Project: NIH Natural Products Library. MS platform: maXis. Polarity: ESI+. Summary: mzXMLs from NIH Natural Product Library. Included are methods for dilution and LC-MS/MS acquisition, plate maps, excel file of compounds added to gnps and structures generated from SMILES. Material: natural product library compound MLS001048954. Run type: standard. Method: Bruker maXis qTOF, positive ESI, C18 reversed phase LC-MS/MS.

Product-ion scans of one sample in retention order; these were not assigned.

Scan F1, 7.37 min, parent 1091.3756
[170.9532, 66] [186.9449, 71] [212.8214, 76] [240.9578, 200] [241.9639, 91] [242.9523, 273] [243.9549, 53] [270.7069, 68]
[338.3529, 54] [371.1597, 48] [373.8755, 48] [409.0349, 50] [409.1451, 408] [410.1509, 187] [411.1400, 84] [412.1461, 76]
[474.2643, 48] [483.8914, 55] [486.1196, 50] [565.2048, 55] [575.4332, 49] [577.3327, 1000] [578.1865, 54] [578.3376, 360]
[578.7657, 49] [579.3341, 645] [580.3344, 222] [581.3356, 124]

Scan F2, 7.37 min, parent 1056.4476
[537.3948, 1000] [538.3981, 897] [539.3954, 336] [540.3956, 107] [541.3971, 14]

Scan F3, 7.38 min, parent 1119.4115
[172.1184, 117] [224.1465, 57] [249.8686, 62] [265.9958, 65] [285.7878, 58] [290.9622, 58] [331.1249, 57] [333.1270, 68]
[350.0390, 57] [378.1207, 74] [397.2031, 60] [453.2639, 75] [471.0914, 82] [473.1018, 103] [491.5393, 62] [528.6808, 62]
[537.3920, 1000] [538.2237, 63] [538.3956, 589] [539.2631, 66] [539.3934, 185] [540.4041, 134] [541.3495, 68] [542.3595, 78]
[594.9023, 72] [603.3795, 63] [603.4209, 102] [607.3043, 65]

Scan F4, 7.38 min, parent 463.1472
[214.0368, 1000] [227.2262, 740] [266.1613, 380] [283.2599, 320] [296.0255, 240] [351.1666, 980] [403.3111, 560] [461.2992, 700]
[461.3676, 580]

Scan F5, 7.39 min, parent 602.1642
[120.0924, 216] [121.0605, 240] [137.0540, 226] [147.0794, 274] [163.0780, 221] [183.1143, 226] [200.1112, 212] [228.1394, 308]
[229.1173, 298] [246.1535, 649] [247.1501, 308] [254.0990, 216] [265.1590, 216] [274.1429, 490] [275.1477, 380] [292.1574, 476]
[305.2043, 221] [311.1789, 245] [369.2260, 226] [370.1931, 524] [430.2218, 529] [482.3193, 336] [488.5259, 216] [537.3918, 1000]
[538.0992, 288] [538.3921, 712] [542.3435, 639] [543.3457, 293]

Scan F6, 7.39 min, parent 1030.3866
[133.0573, 31] [169.9736, 31] [216.9820, 31] [230.1139, 49] [248.1261, 110] [266.1382, 91] [267.1429, 41] [271.1099, 32]
[304.1933, 30] [322.1864, 33] [340.4062, 33] [344.1745, 69] [350.7432, 32] [375.4436, 36] [382.6702, 29] [400.2421, 29]
[404.1965, 52] [405.2176, 60] [406.2083, 30] [456.3080, 124] [457.3180, 79] [514.3506, 31] [516.3281, 1000] [517.1484, 34]
[517.3348, 404] [518.0450, 31] [518.3377, 114] [519.3016, 74]

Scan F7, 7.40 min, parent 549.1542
[121.0988, 409] [128.0658, 418] [133.9864, 354] [144.1283, 500] [171.1146, 473] [189.0957, 482] [205.0876, 527] [205.1512, 345]
[226.0727, 354] [258.1474, 491] [265.0683, 364] [276.1635, 391] [298.3420, 418] [299.3464, 509] [303.1425, 446] [308.7961, 409]
[322.1752, 382] [373.1987, 455] [377.1936, 773] [419.2219, 427] [434.2958, 446] [435.2519, 391] [437.2167, 836] [485.2936, 345]
[489.3239, 1000] [490.3217, 918] [509.2942, 391] [547.1815, 373]

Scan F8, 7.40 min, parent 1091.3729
[115.1198, 50] [240.9587, 309] [241.9679, 55] [242.9565, 91] [243.9738, 56] [255.0517, 64] [266.1484, 54] [288.8443, 52]
[306.9016, 60] [339.1662, 65] [388.1285, 51] [409.1436, 212] [410.1442, 56] [411.1440, 113] [412.1492, 54] [490.2959, 50]
[516.3160, 85] [537.3856, 112] [540.7433, 55] [577.3337, 1000] [578.3358, 455] [579.2053, 54] [579.3245, 502] [580.3395, 156]
[582.3487, 56] [602.3333, 56] [603.3693, 50] [953.8298, 55]

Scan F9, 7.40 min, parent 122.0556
[106.0652, 402] [107.0740, 1000]

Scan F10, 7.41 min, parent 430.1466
[109.1018, 656] [137.0074, 489] [158.9616, 745] [285.1658, 144] [311.2959, 978] [314.0222, 133] [318.1611, 856] [319.1716, 311]
[324.3298, 356] [371.0870, 333] [375.2431, 511] [376.3813, 189] [424.9908, 78] [427.3305, 1000] [428.3457, 333]

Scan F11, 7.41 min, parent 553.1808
[130.0623, 463] [133.0872, 380] [188.1061, 343] [188.1443, 324] [190.1260, 352] [202.8374, 352] [205.0914, 417] [218.1239, 417]
[223.0604, 380] [251.0976, 380] [259.1461, 454] [277.1566, 546] [283.0658, 417] [299.0604, 343] [333.1199, 333] [336.1801, 676]
[378.2021, 426] [379.2285, 333] [412.2859, 389] [438.2467, 417] [489.3313, 333] [505.8013, 361] [518.3259, 426] [550.3409, 519]
[550.6194, 1000] [551.3171, 370] [551.3448, 500] [551.6290, 602]

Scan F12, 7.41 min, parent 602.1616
[123.0461, 144] [125.0611, 136] [145.0617, 217] [149.0560, 139] [158.0545, 150] [173.1357, 139] [184.8880, 144] [186.1268, 169]
[188.9776, 147] [201.1324, 270] [215.1535, 139] [219.1361, 172] [230.1608, 144] [246.1493, 386] [256.1289, 169] [257.1452, 158]
[274.1451, 331] [285.9158, 156] [287.1151, 139] [292.1509, 233] [328.0069, 153] [372.2112, 142] [430.2217, 206] [483.3192, 178]
[537.3891, 1000] [538.3937, 270] [542.3497, 381] [543.3427, 172]

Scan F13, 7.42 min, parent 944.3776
[222.1191, 40] [226.9525, 63] [226.9953, 44] [280.8234, 56] [287.7900, 40] [307.8631, 40] [309.8007, 39] [318.1667, 112]
[387.0471, 50] [428.4437, 46] [430.2910, 1000] [430.3571, 42] [431.2942, 332] [432.3015, 55] [433.3026, 42] [433.3625, 41]
[435.2728, 93] [447.8441, 47] [513.8362, 40] [529.3860, 40] [536.6091, 49] [537.3101, 40] [537.3910, 599] [538.3932, 314]
[539.3938, 118] [540.3715, 45] [832.5979, 47] [941.6976, 47]

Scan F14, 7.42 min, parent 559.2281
[115.0750, 276] [205.2282, 313] [205.2510, 172] [231.1250, 254] [232.1064, 328] [269.8301, 164] [281.1537, 119] [297.2562, 261]
[301.2048, 1000] [301.7995, 269] [302.2175, 254] [304.1656, 75] [338.1554, 194] [343.2544, 187] [349.1758, 343] [357.0708, 299]
[368.9393, 328] [405.0839, 269] [411.3206, 261] [445.1819, 194] [457.1751, 134] [473.3374, 261] [482.2731, 299] [510.1345, 299]
[514.4500, 336] [517.9590, 179] [518.3395, 351] [557.4946, 246]

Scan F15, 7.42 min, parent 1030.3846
[125.1301, 59] [134.0717, 56] [143.0146, 54] [155.1058, 52] [178.0276, 48] [185.0694, 51] [202.1180, 72] [230.1125, 47]
[248.1257, 96] [266.0316, 62] [266.1442, 130] [273.1126, 52] [284.1618, 52] [314.1633, 53] [335.1953, 57] [433.3275, 57]
[456.3076, 103] [457.2985, 56] [513.3723, 53] [516.3297, 1000] [517.1621, 56] [517.3291, 415] [519.3083, 50] [537.3899, 109]
[1027.6255, 79] [1027.7148, 66] [1028.7253, 50] [1028.7933, 51]

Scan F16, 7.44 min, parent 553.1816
[131.0834, 338] [158.0919, 253] [173.1382, 317] [176.1101, 289] [189.0927, 282] [189.1255, 289] [190.1315, 408] [216.1325, 282]
[217.1314, 275] [217.1695, 345] [276.1595, 507] [277.1598, 275] [291.1726, 275] [298.3448, 303] [301.2056, 423] [355.0576, 296]
[378.2009, 232] [378.2368, 253] [379.2166, 253] [386.1820, 246] [395.2974, 289] [440.2402, 331] [534.9180, 260] [550.6270, 246]
[550.8840, 253] [551.3488, 268] [551.4105, 1000] [551.6368, 260]

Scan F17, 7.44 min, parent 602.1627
[105.0693, 165] [108.0917, 154] [163.0754, 188] [173.0623, 198] [181.1186, 158] [192.0793, 162] [206.0900, 202] [223.1385, 232]
[228.0970, 206] [228.1382, 162] [246.1474, 401] [247.1591, 151] [256.1286, 309] [274.1425, 386] [275.1588, 221] [279.2076, 169]
[292.1563, 232] [301.1911, 165] [349.2127, 154] [370.1925, 188] [431.2044, 158] [490.2648, 165] [517.3609, 221] [537.3932, 1000]
[538.3905, 691] [542.3380, 463] [543.3406, 151] [544.3502, 151]

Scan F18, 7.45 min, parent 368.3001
[101.1148, 804] [111.0311, 554] [136.0167, 625] [138.0646, 518] [145.1527, 1000] [159.1623, 607] [184.8879, 839] [222.8789, 661]
[285.2934, 678] [301.1945, 625] [324.3296, 571] [336.2182, 732]

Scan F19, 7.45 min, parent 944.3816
[116.1127, 262] [158.9615, 611] [182.9338, 255] [226.7877, 262] [226.9575, 705] [300.1661, 255] [308.2296, 309] [318.1783, 349]
[321.1724, 302] [360.8943, 235] [388.8541, 269] [420.2688, 242] [425.1997, 302] [425.9429, 269] [427.2439, 248] [427.3571, 275]
[430.2937, 1000] [430.9152, 322] [432.3021, 255] [472.2941, 282] [505.1880, 242] [537.3919, 738] [537.5266, 335] [538.3893, 235]
[541.4189, 289] [543.3564, 302] [736.4207, 295] [786.6910, 315]

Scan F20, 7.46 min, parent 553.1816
[107.0823, 438] [121.0956, 411] [135.1130, 375] [150.1490, 339] [161.0587, 402] [163.0958, 500] [173.1016, 393] [191.1179, 464]
[193.1096, 295] [217.1256, 295] [233.0837, 339] [234.0631, 312] [263.7543, 295] [276.1642, 402] [286.1749, 447] [289.3485, 295]
[299.3543, 366] [304.1378, 357] [322.1656, 366] [343.1289, 366] [379.2245, 312] [466.2497, 375] [471.3346, 402] [531.4256, 312]
[550.3315, 366] [550.6259, 821] [551.3543, 1000] [551.3935, 679]

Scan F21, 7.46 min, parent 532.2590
[102.1381, 252] [105.0000, 282] [115.0237, 389] [120.1120, 344] [122.8298, 405] [132.9517, 374] [143.0156, 1000] [144.0202, 344]
[145.0089, 336] [151.0771, 260] [161.0283, 588] [182.8827, 328] [187.0593, 466] [193.0432, 359] [217.1403, 313] [228.1301, 290]
[367.6597, 221] [394.2535, 229] [417.2389, 252] [429.2973, 344] [431.7172, 359] [441.3394, 229] [445.2826, 344] [472.4933, 282]
[482.3823, 374] [515.4163, 298] [529.3746, 397] [529.4500, 237]

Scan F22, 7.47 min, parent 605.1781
[133.0389, 116] [147.1353, 129] [165.0588, 116] [205.1341, 99] [236.1352, 101] [248.1382, 99] [274.1463, 104] [292.1302, 104]
[323.1588, 119] [325.2103, 106] [334.1159, 101] [358.1697, 104] [387.2467, 104] [409.2754, 111] [444.1116, 121] [458.3374, 119]
[464.1463, 104] [491.2594, 131] [536.6505, 154] [537.3944, 1000] [537.4853, 154] [538.3990, 290] [539.3919, 311] [548.3739, 114]
[572.3580, 134] [602.3674, 157] [603.2274, 114] [603.3997, 199]

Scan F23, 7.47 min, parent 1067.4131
[118.9978, 72] [235.1179, 69] [243.9394, 81] [255.9361, 86] [265.0618, 72] [357.1309, 83] [378.8448, 71] [385.3027, 76]
[404.8154, 114] [434.4467, 102] [485.3374, 69] [537.3950, 181] [538.4048, 109] [539.3885, 72] [549.3358, 145] [549.4837, 69]
[550.3457, 97] [550.9683, 102] [551.4041, 412] [552.4252, 91] [553.3651, 1000] [553.4401, 98] [554.3708, 557] [555.3702, 71]
[556.3741, 110] [558.3952, 81] [595.8202, 107] [607.1934, 74]

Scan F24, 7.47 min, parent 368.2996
[129.8241, 1000] [137.0889, 714] [277.1698, 612] [283.0255, 939] [300.3628, 102] [301.8236, 592] [324.3369, 530] [352.4038, 959]
[366.2186, 571]

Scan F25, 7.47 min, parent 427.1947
[312.2963, 1000] [334.0832, 739] [376.1457, 109]

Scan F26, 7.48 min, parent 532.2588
[104.9986, 189] [110.0330, 330] [115.0186, 354] [133.0321, 214] [133.9841, 194] [135.0853, 170] [143.0168, 1000] [144.0136, 131]
[144.9682, 228] [165.9960, 180] [189.1667, 155] [200.1253, 189] [204.1320, 189] [205.1204, 131] [215.1886, 238] [216.9795, 165]
[231.0524, 146] [235.0050, 184] [244.1353, 141] [321.8685, 165] [334.1451, 199] [399.3560, 141] [429.2933, 165] [487.3485, 194]
[512.5197, 151] [529.3876, 374] [530.3659, 189] [530.4398, 165]

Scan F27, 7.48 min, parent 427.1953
[194.8393, 379] [202.9592, 586] [228.2760, 86] [289.1996, 1000] [298.0047, 552] [309.9443, 862] [311.2948, 466] [318.1657, 552]
[351.0974, 293] [386.3896, 621] [422.1685, 293] [422.9867, 259] [425.4380, 534]

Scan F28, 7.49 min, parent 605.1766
[114.0907, 110] [142.0072, 127] [207.1601, 108] [223.1515, 98] [243.1071, 135] [251.1697, 103] [279.2053, 139] [298.0768, 98]
[306.1613, 137] [308.2089, 108] [363.4018, 103] [376.2037, 105] [381.2777, 117] [409.2780, 132] [428.2424, 161] [431.2477, 98]
[523.1856, 132] [537.3948, 1000] [537.4686, 135] [538.3997, 482] [539.4051, 152] [540.4379, 100] [543.4109, 178] [602.2015, 105]
[602.3773, 142] [602.5483, 122] [603.4058, 137] [603.4427, 122]

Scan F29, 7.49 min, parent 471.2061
[118.0510, 1000] [119.0347, 111] [156.9804, 444] [172.1145, 800] [191.1042, 711] [194.9671, 978] [198.8944, 689] [204.0836, 889]
[210.0692, 955] [249.0420, 778] [340.1235, 111] [360.2086, 111] [397.7825, 978] [403.2873, 800] [469.3923, 978]

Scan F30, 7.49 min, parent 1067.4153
[126.1406, 119] [172.1132, 113] [175.1264, 154] [229.9615, 133] [230.0340, 133] [243.9301, 128] [256.7487, 125] [313.1964, 119]
[372.3956, 116] [377.2622, 125] [428.2547, 130] [437.1890, 116] [519.0511, 119] [537.3947, 426] [539.3927, 128] [549.3606, 203]
[551.2768, 122] [551.4022, 368] [552.3708, 142] [552.4127, 162] [553.3657, 1000] [554.3648, 603] [555.2193, 186] [555.3636, 159]
[556.3645, 406] [558.3697, 125] [716.4771, 116] [889.6328, 122]

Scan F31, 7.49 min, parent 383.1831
[124.0304, 715] [129.0542, 571] [161.1294, 536] [184.8961, 679] [196.0915, 89] [255.1026, 750] [259.2069, 607] [294.2442, 804]
[324.3298, 1000]

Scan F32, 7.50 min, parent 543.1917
[140.9869, 360] [146.9230, 331] [178.9370, 559] [180.9459, 632] [182.9424, 338] [183.9987, 427] [204.9603, 404] [220.9781, 551]
[230.9979, 574] [234.7336, 412] [234.9654, 434] [236.9525, 360] [245.0151, 353] [268.0904, 412] [289.0712, 434] [295.1120, 338]
[297.2596, 427] [329.1325, 360] [331.0974, 566] [331.1215, 397] [332.0999, 338] [334.1414, 338] [474.8107, 427] [489.7716, 404]
[540.3927, 1000] [540.4656, 390] [540.8636, 412] [541.3923, 485]

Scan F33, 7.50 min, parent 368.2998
[150.1344, 1000] [239.0866, 102] [275.7668, 979] [350.3296, 592]

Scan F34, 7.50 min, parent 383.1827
[134.9950, 717] [137.1285, 1000] [172.0558, 500] [172.1237, 867] [194.1703, 500] [197.1296, 717] [240.0199, 750] [252.9202, 600]
[282.0620, 550] [350.7544, 450] [374.0334, 500]

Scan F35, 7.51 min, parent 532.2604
[105.0000, 320] [125.0321, 368] [143.0160, 824] [145.0161, 384] [146.9929, 120] [154.8110, 184] [184.8907, 312] [216.9861, 392]
[283.0422, 296] [283.0925, 256] [283.2666, 424] [290.9758, 320] [294.0189, 232] [304.0406, 200] [309.2439, 264] [342.2594, 336]
[357.4018, 384] [367.1638, 296] [380.2213, 216] [395.1946, 312] [461.4147, 320] [481.5259, 288] [492.4179, 128] [525.2680, 368]
[527.7889, 216] [529.2623, 296] [529.3837, 800] [530.3754, 1000]

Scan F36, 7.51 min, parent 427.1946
[111.0437, 466] [133.0550, 1000] [135.0852, 483] [142.9361, 638] [216.1209, 569] [266.1257, 914] [294.9034, 517] [306.9796, 638]
[311.2878, 431] [342.4214, 535] [352.1984, 483] [395.1907, 259] [410.4289, 672] [425.4380, 483]

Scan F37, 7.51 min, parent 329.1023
[134.9440, 265] [136.9328, 238] [148.9272, 232] [148.9588, 344] [149.0025, 252] [155.0116, 232] [156.9828, 278] [157.0128, 271]
[162.9355, 954] [164.9322, 265] [167.0053, 258] [180.9457, 1000] [182.9464, 344] [188.9833, 298] [194.9226, 278] [204.9830, 258]
[206.9711, 252] [209.0234, 278] [209.9827, 318] [216.9852, 318] [219.0020, 245] [220.9809, 311] [231.0018, 675] [232.9500, 252]
[234.9623, 523] [255.9775, 252] [268.2370, 404] [312.1522, 245]

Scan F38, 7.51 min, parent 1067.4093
[145.9499, 126] [158.9640, 115] [260.9497, 166] [335.8170, 120] [336.2366, 135] [345.8773, 138] [353.8026, 109] [362.9163, 112]
[400.8010, 135] [483.2744, 123] [523.3676, 143] [537.3861, 266] [537.4309, 109] [538.3947, 324] [539.3956, 155] [547.4050, 135]
[547.9126, 109] [550.3629, 218] [551.4171, 324] [552.4089, 330] [553.2926, 155] [553.3670, 1000] [553.4331, 203] [554.3676, 350]
[555.3696, 201] [638.7900, 115] [781.6364, 112] [789.0320, 120]

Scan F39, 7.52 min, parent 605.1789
[115.0216, 153] [128.0635, 117] [131.0697, 132] [143.0170, 114] [208.1524, 117] [224.1406, 144] [248.9980, 129] [265.9601, 132]
[275.1622, 132] [279.2147, 114] [305.1452, 129] [315.0705, 120] [324.1506, 126] [325.2229, 135] [360.2708, 120] [409.2781, 213]
[433.2569, 129] [438.3235, 132] [452.3323, 123] [491.2614, 156] [521.3979, 347] [537.3930, 1000] [538.3956, 551] [543.3849, 219]
[603.4088, 320] [603.4428, 159] [603.4810, 123] [603.4891, 123]

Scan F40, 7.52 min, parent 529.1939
[104.9987, 393] [119.0847, 265] [133.0619, 265] [143.0156, 1000] [143.0479, 154] [161.0208, 256] [165.0588, 368] [171.1097, 436]
[203.1038, 248] [219.0891, 111] [257.1921, 265] [258.1250, 282] [269.0917, 43] [280.1500, 256] [329.2047, 265] [329.3347, 162]
[341.1998, 188] [343.2543, 94] [418.4553, 137] [419.2251, 282] [455.3172, 282] [459.7788, 325] [482.3920, 205] [484.1718, 273]
[523.7183, 214] [526.3085, 265] [526.3679, 248] [527.3821, 316]

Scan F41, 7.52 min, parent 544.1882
[133.0619, 448] [146.9302, 437] [162.9611, 517] [170.9324, 460] [180.9481, 874] [181.9527, 437] [202.9706, 1000] [216.9907, 540]
[218.9919, 437] [220.9803, 425] [223.9738, 425] [225.1519, 563] [234.9604, 540] [247.0265, 575] [250.9616, 598] [263.0464, 770]
[277.1367, 437] [327.0883, 506] [329.1108, 460] [332.1071, 517] [353.1664, 575] [405.1728, 540] [409.1356, 540] [437.1515, 540]
[472.4154, 540] [518.3484, 563] [523.2811, 575] [541.3939, 598]

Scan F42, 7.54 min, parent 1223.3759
[150.9308, 28] [188.9455, 35] [240.9590, 77] [242.9494, 48] [345.2234, 31] [361.3417, 39] [409.1455, 127] [410.1433, 65]
[411.1475, 76] [493.9043, 29] [506.7699, 37] [516.5209, 30] [524.9821, 29] [537.3870, 45] [538.4087, 76] [549.2800, 38]
[577.3365, 1000] [578.3395, 282] [578.4046, 30] [578.4679, 30] [579.3345, 557] [580.3382, 171] [581.3267, 46] [709.3775, 169]
[710.3835, 140] [711.3831, 130] [712.3789, 41] [970.0359, 36]

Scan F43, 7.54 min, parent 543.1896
[115.0176, 247] [116.0230, 312] [116.0702, 259] [146.9402, 253] [151.1583, 300] [162.0102, 259] [165.1028, 276] [167.1086, 312]
[168.8912, 241] [180.9402, 253] [183.0501, 253] [184.8887, 259] [191.0014, 241] [194.9189, 253] [195.9332, 265] [218.9954, 306]
[234.9385, 265] [243.9960, 259] [329.1083, 300] [355.1488, 312] [370.2488, 288] [388.2433, 265] [403.2044, 241] [483.3502, 247]
[526.5063, 235] [539.3925, 382] [540.4016, 1000] [541.4056, 447]

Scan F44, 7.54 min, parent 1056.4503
[537.3961, 1000] [538.3990, 825] [539.3985, 367] [540.3976, 106] [541.3951, 17]

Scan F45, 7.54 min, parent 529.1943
[109.1000, 151] [115.0219, 112] [133.0324, 147] [141.1480, 109] [143.0151, 1000] [144.0140, 167] [174.1380, 163] [177.0681, 163]
[184.9020, 128] [185.8939, 85] [189.8161, 128] [191.1061, 136] [224.8152, 47] [268.1237, 140] [308.1049, 132] [358.2009, 70]
[441.2361, 151] [443.3499, 151] [449.3796, 171] [486.3872, 159] [490.3281, 132] [497.5157, 140] [501.1136, 66] [517.4667, 182]
[526.2643, 85] [526.5155, 89] [526.8306, 182] [527.3241, 97]

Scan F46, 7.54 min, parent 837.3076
[143.0174, 965] [158.9628, 754] [189.0221, 702] [209.1333, 702] [216.0483, 579] [226.9470, 825] [252.8707, 895] [297.1437, 632]
[321.1286, 772] [321.1436, 807] [322.1336, 561] [323.2241, 632] [323.2527, 649] [356.1622, 579] [362.1897, 614] [362.9324, 649]
[411.1440, 561] [454.1598, 667] [471.1631, 684] [489.1169, 649] [537.3992, 1000] [538.3819, 965] [618.3689, 561] [699.4802, 790]
[722.5383, 597] [775.3967, 790] [832.8527, 579] [834.6342, 790]

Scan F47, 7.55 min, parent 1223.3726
[226.9416, 41] [240.9619, 90] [244.9592, 43] [265.9572, 40] [409.1476, 188] [410.0868, 40] [410.1486, 77] [411.1445, 80]
[412.1634, 49] [414.0299, 39] [417.8170, 39] [514.3242, 46] [537.3990, 78] [576.1904, 66] [577.3329, 1000] [578.0008, 46]
[578.3366, 461] [579.3339, 587] [580.3331, 229] [581.3333, 45] [665.9553, 47] [709.3819, 319] [710.2728, 47] [710.3776, 118]
[710.4601, 40] [711.3780, 231] [712.3846, 92] [838.6167, 44]

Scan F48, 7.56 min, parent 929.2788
[116.0186, 118] [116.0485, 177] [163.1443, 123] [172.1146, 678] [173.1176, 189] [174.1127, 128] [182.0657, 105] [227.0826, 113]
[256.9595, 120] [259.1047, 102] [284.8873, 110] [413.2669, 146] [415.0268, 113] [415.1874, 1000] [415.2479, 120] [416.1856, 386]
[417.1893, 345] [417.3208, 120] [418.1843, 113] [419.1861, 171] [474.2954, 113] [502.3389, 105] [529.1165, 118] [537.3945, 419]
[537.5322, 110] [538.3983, 225] [592.0330, 110] [648.3842, 113]

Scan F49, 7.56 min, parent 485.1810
[146.9979, 754] [179.0703, 579] [190.0823, 719] [241.2119, 544] [246.9534, 88] [249.0737, 702] [279.9838, 1000] [280.8504, 666]
[295.0576, 684] [310.2041, 719] [314.8096, 649] [439.3604, 631] [454.3586, 456] [477.4474, 175] [480.4877, 403] [480.7670, 438]
[483.2980, 561] [483.3408, 614] [483.3758, 666]

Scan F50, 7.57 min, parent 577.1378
[134.0995, 207] [136.9377, 131] [168.9327, 152] [170.9388, 186] [179.1369, 135] [180.9181, 131] [180.9690, 135] [188.9398, 177]
[222.9057, 165] [222.9516, 173] [240.9609, 1000] [242.9560, 143] [284.1655, 127] [303.1359, 122] [335.1868, 156] [373.1799, 169]
[409.1487, 519] [455.3499, 177] [496.4236, 156] [515.2319, 143] [526.8802, 186] [540.8597, 148] [573.4219, 165] [574.3843, 295]
[574.4261, 165] [575.3386, 165] [575.3783, 139] [575.4150, 443]

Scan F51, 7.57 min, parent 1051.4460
[537.3965, 1000] [538.3989, 330] [539.3975, 107] [540.3983, 20]
